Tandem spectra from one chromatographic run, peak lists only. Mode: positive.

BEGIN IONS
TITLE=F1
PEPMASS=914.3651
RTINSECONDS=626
610.876 100
609.869 89
611.881 76
612.887 45
613.894 19
608.863 9
614.896 3
911.391 2
607.857 1
END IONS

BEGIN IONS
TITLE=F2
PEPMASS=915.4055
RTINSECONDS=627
611.883 100
610.875 95
612.888 66
613.894 26
609.869 12
614.897 4
912.388 2
608.861 1
END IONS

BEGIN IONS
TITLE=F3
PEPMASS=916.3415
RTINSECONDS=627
916.343 100
611.882 76
612.888 71
613.894 38
610.876 12
614.898 5
913.391 2
609.879 2
END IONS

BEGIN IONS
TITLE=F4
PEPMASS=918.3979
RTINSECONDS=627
613.893 100
614.899 27
612.888 26
611.884 4
915.393 2
615.897 2
END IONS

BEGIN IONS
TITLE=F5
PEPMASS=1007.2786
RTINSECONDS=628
1007.285 100
922.307 78
925.318 16
963.314 2
924.313 1
906.334 1
END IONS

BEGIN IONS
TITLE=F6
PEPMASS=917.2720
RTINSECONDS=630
612.887 100
613.893 57
611.879 9
614.896 5
917.259 2
END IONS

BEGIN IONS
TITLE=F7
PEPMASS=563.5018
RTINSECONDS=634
563.503 100
503.109 16
281.049 10
223.063 3
327.288 2
326.959 2
239.235 2
285.165 2
299.063 2
207.029 2
521.133 2
415.032 2
147.065 1
149.043 1
313.276 1
265.251 1
121.105 1
265.021 1
233.225 1
225.225 1
341.005 1
546.921 1
END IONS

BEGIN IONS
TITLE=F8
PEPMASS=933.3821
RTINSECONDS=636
933.378 100
855.743 46
628.918 35
629.924 21
612.888 10
855.788 5
613.893 5
630.923 5
915.900 4
879.573 4
627.907 4
873.784 3
613.876 3
611.887 2
END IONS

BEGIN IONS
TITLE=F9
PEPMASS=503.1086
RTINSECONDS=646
503.107 100
281.051 96
415.033 27
341.015 24
299.061 20
443.138 11
326.962 11
147.067 11
221.084 10
149.044 8
323.223 6
262.982 4
384.853 4
135.002 4
73.045 3
129.055 3
486.335 3
420.971 3
382.925 3
486.351 3
341.236 3
88.113 2
END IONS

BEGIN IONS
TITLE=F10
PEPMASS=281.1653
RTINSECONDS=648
151.028 100
150.026 82
149.023 58
207.091 16
281.165 11
206.089 7
121.028 4
122.032 4
123.033 4
221.085 3
205.085 3
57.072 1
END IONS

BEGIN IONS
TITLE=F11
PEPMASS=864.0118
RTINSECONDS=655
585.546 100
579.533 75
591.524 55
563.507 44
855.808 40
590.527 35
592.536 33
578.524 31
564.510 29
603.522 24
855.784 23
577.523 19
743.457 16
606.553 14
604.549 14
575.506 9
855.662 6
828.429 6
579.559 5
173.151 3
88.113 2
END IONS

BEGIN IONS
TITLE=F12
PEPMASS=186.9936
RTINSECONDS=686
104.992 100
169.966 57
127.956 53
186.993 25
145.966 8
85.945 8
145.098 8
55.056 6
127.087 5
104.891 4
131.072 4
88.022 3
144.920 3
169.067 2
169.084 2
113.942 2
169.938 2
123.079 2
123.116 2
81.070 1
127.068 1
67.935 1
END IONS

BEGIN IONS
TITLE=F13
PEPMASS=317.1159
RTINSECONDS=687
317.114 100
256.966 16
274.974 3
256.882 2
257.107 2
174.014 2
258.254 2
282.249 1
214.958 1
88.110 1
98.976 1
214.952 1
80.949 1
258.943 1
253.199 1
235.106 1
128.961 1
198.994 1
197.054 1
196.949 1
299.168 1
282.057 1
END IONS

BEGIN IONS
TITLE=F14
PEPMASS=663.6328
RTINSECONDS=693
663.628 100
607.390 13
495.265 13
551.327 11
439.204 4
526.897 3
543.921 2
383.138 1
561.942 1
525.896 1
544.905 1
661.486 1
239.235 1
END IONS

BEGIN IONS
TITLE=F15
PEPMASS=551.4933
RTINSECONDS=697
239.235 100
549.716 61
57.072 47
95.086 43
71.087 35
END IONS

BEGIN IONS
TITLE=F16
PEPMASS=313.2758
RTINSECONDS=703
149.022 100
91.054 78
205.085 24
313.273 22
210.928 10
253.216 5
226.987 3
269.034 3
105.029 3
239.068 2
121.027 2
65.040 2
271.227 1
296.196 1
281.246 1
235.995 1
108.902 1
END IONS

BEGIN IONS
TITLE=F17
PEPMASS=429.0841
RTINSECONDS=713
429.089 100
341.017 55
371.161 38
310.282 26
359.029 14
147.065 12
324.983 12
309.280 12
281.050 11
369.123 6
73.047 6
88.111 5
165.092 5
149.042 4
296.295 4
END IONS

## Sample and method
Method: QTOF positive mode
Material: lipid standards
Run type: standard
Title: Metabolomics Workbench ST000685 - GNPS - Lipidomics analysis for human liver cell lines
